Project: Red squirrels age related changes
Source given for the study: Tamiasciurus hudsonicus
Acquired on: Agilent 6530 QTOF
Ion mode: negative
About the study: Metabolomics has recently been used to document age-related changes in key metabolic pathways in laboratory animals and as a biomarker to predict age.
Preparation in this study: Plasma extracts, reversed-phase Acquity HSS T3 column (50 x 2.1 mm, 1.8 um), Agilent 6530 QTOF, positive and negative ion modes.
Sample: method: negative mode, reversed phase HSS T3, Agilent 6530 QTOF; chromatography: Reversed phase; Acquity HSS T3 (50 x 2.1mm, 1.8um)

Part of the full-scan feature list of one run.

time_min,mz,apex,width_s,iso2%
22.51,441.358,1.3e4,3,-
22.51,457.353,1.2e4,3,-
22.52,399.275,1.6e4,3,-
22.52,554.347,1.2e5,3,-
22.52,389.251,2.7e4,2,-
22.52,544.317,1.8e4,3,-
22.54,391.287,6.3e4,16,-
22.55,301.218,2.4e5,3,3
22.55,526.353,1.4e5,3,5
22.55,671.269,4.5e4,3,39
22.55,681.299,2.7e4,3,-
22.55,516.323,2.1e4,4,-
22.55,913.524,1.8e4,3,-
22.56,277.218,4.1e5,4,2
22.56,592.362,2.7e4,4,-
22.56,345.206,2.4e4,4,-
22.56,377.143,2.0e4,3,20
22.56,758.571,1.8e4,3,13
22.56,485.382,1.3e4,5,-
22.56,638.364,1.2e4,3,-
22.57,437.327,2.1e4,4,-
22.57,438.308,1.9e4,3,-
22.57,517.389,3.4e4,4,-
22.58,465.358,4.2e4,4,-
22.59,550.352,1.5e4,3,-
22.59,509.385,1.4e4,8,-
22.60,568.363,2.9e5,3,6
22.60,462.301,5.1e4,3,-
22.60,558.334,4.2e4,3,-
22.60,636.352,1.6e4,2,-
22.61,417.301,1.6e4,4,-
22.61,560.333,1.4e4,3,-
22.62,480.310,3.2e4,3,-
22.62,776.581,3.1e4,3,-
22.62,393.299,1.5e4,7,7
22.62,451.342,1.2e4,7,25
22.62,253.218,5.7e5,3,2
22.62,311.169,1.5e5,13,9
22.62,321.205,5.1e4,3,-
22.62,529.424,2.9e4,3,-
22.62,299.224,2.6e4,3,-
22.62,590.366,2.3e4,3,-
22.62,353.144,2.2e4,4,-
22.62,599.507,2.1e4,4,14
22.62,585.492,1.9e4,3,-
22.62,372.117,1.8e4,3,32
22.62,634.390,1.6e4,3,-
22.62,591.377,1.2e4,4,-
22.63,130.944,3.8e4,14,-
22.63,100.934,2.5e4,14,5
22.63,381.261,1.3e4,4,38
22.64,552.368,8.8e4,3,-
22.64,542.338,1.5e4,3,35
22.65,365.246,3.1e4,3,81
22.66,375.275,1.3e4,3,-
22.67,636.351,2.6e4,4,9
22.67,431.316,1.3e4,4,-
22.68,558.335,6.3e4,5,38
22.69,568.364,8.5e5,4,6
22.70,480.311,3.1e5,3,5
22.70,241.217,1.5e4,3,-
22.72,850.597,3.2e4,2,15
22.73,327.234,5.4e5,3,3
22.73,826.598,4.7e4,3,15
22.73,511.400,2.6e4,5,-
22.73,653.456,2.5e4,3,-
22.73,395.222,1.7e4,4,-
22.74,363.209,5.6e4,2,31
22.74,629.456,4.2e4,3,19
22.74,361.192,1.7e4,3,-
22.74,403.159,1.4e4,3,-
22.74,422.133,1.3e4,3,-
22.74,649.521,1.2e4,3,13
22.75,303.234,1.9e6,3,3
22.75,339.210,1.9e5,3,31
22.75,371.221,5.6e4,3,-
22.75,443.317,5.3e4,4,-
22.75,605.455,4.2e4,3,-
22.75,419.317,4.0e4,4,-
22.75,635.511,3.6e4,3,17
22.75,439.348,3.6e4,3,23
22.75,802.596,2.2e4,4,-
22.75,401.291,1.6e4,3,13
22.75,607.465,1.4e4,2,-
22.75,507.369,1.3e4,2,-
22.75,666.397,1.3e4,3,-
22.75,395.314,1.3e4,4,12
22.76,279.234,3.1e6,3,2
22.76,311.169,3.1e5,4,6
22.76,315.210,2.1e5,3,33
22.76,465.358,5.6e4,4,-
22.76,325.238,4.6e4,3,-
22.76,377.273,4.2e4,7,18
22.76,489.358,2.9e4,3,-
22.76,116.928,2.8e4,3,-
22.76,535.401,2.7e4,5,-
22.76,560.474,1.6e4,3,-
22.76,453.358,1.3e4,6,-
22.77,347.221,7.7e4,3,3
22.77,398.133,7.2e4,3,38
22.77,581.455,5.9e4,3,12
22.77,611.507,5.3e4,3,-
22.77,379.158,4.9e4,4,9
22.77,463.344,4.8e4,5,-
22.77,367.245,4.4e4,5,41
22.77,625.523,3.5e4,3,-
22.77,642.396,2.7e4,3,-
22.77,515.375,2.7e4,3,-
22.77,337.192,2.1e4,4,-
22.77,686.422,1.7e4,4,20
22.77,643.408,1.6e4,4,-
22.77,440.077,1.5e4,3,-
22.77,442.072,1.4e4,3,32
22.77,649.446,1.4e4,3,-
22.77,417.301,1.3e4,3,-
22.77,452.187,1.3e4,4,-
22.77,483.363,1.2e4,5,-
22.81,267.233,2.5e4,3,-
22.82,509.384,1.8e4,8,-
22.83,464.317,5.3e4,2,-
22.84,299.259,1.6e4,5,-
22.85,637.343,1.4e4,4,-
22.87,537.418,3.8e5,4,-
22.87,559.399,4.5e4,4,-
22.87,481.316,2.8e4,5,-
22.87,421.333,3.0e4,9,-
22.87,587.504,2.7e4,2,-
22.87,561.414,2.7e4,5,-
22.87,439.372,1.7e4,2,-
22.88,255.234,2.5e6,2,2
22.88,445.334,4.8e5,4,-
22.88,305.250,4.0e5,2,3
22.88,539.433,3.5e5,3,8
22.88,311.170,2.7e5,3,-
22.88,301.239,1.4e5,2,-
22.88,517.391,9.2e4,3,-
22.88,374.133,6.7e4,4,38
22.88,601.523,5.7e4,3,-
22.88,391.288,5.2e4,5,-
22.88,291.210,5.2e4,3,35
22.88,323.221,5.2e4,4,-
22.88,465.359,5.1e4,3,-
22.88,355.159,3.6e4,4,-
22.88,533.452,3.4e4,3,-
22.88,341.227,3.3e4,3,35
22.88,433.333,3.1e4,4,-
22.88,589.451,3.1e4,4,-
22.88,313.184,3.0e4,3,22
22.88,116.928,2.7e4,4,-
22.88,594.397,2.5e4,3,-
22.88,459.347,2.2e4,3,-
22.88,638.424,2.1e4,3,-
22.88,428.188,1.6e4,4,12
22.88,609.474,1.4e4,4,88
22.89,329.249,1.4e5,3,3
22.89,381.259,5.8e4,10,40
22.89,565.448,4.3e4,4,-
22.89,365.226,2.8e4,3,-
22.89,515.370,1.7e4,5,-
22.89,483.319,1.4e4,4,-
22.90,467.375,3.2e5,4,-
22.90,511.403,6.6e4,4,-
22.90,489.358,3.0e4,6,-
22.90,503.349,1.5e4,3,47
22.95,591.465,1.6e5,5,-
22.95,573.454,7.2e4,4,-
22.96,311.169,2.5e5,4,6
22.96,400.149,8.2e4,4,36
22.96,423.348,4.3e4,3,11
22.96,465.359,4.2e4,3,-
22.96,411.348,3.2e4,3,-
22.96,435.348,2.9e4,4,14
22.96,469.349,1.8e4,4,-
22.96,653.474,1.8e4,4,-
22.96,522.287,1.6e4,3,10
22.97,281.249,4.7e6,3,2
22.97,317.226,2.5e5,3,33
22.97,447.349,2.2e5,4,-
22.97,563.504,1.2e5,2,-
22.97,327.257,1.2e5,3,5
22.97,349.236,9.6e4,3,3
22.97,585.487,7.9e4,3,-
22.97,627.540,7.2e4,3,14
22.97,282.399,6.6e4,3,-
22.97,381.174,5.3e4,4,9
22.97,491.374,4.8e4,3,-
22.97,885.552,3.8e4,4,18
22.97,646.429,3.6e4,3,21
22.97,690.455,3.5e4,3,21
22.97,116.928,2.6e4,4,11
22.97,339.207,2.5e4,4,35
22.97,454.203,2.2e4,4,11
22.97,521.420,2.2e4,4,-
22.97,471.347,2.1e4,4,-
22.97,861.552,1.6e4,4,-
22.97,325.184,1.3e4,4,-
22.97,567.463,3.6e4,6,-
22.97,393.280,3.5e4,3,-
22.97,442.094,1.3e4,4,90
22.98,473.364,4.8e4,7,-
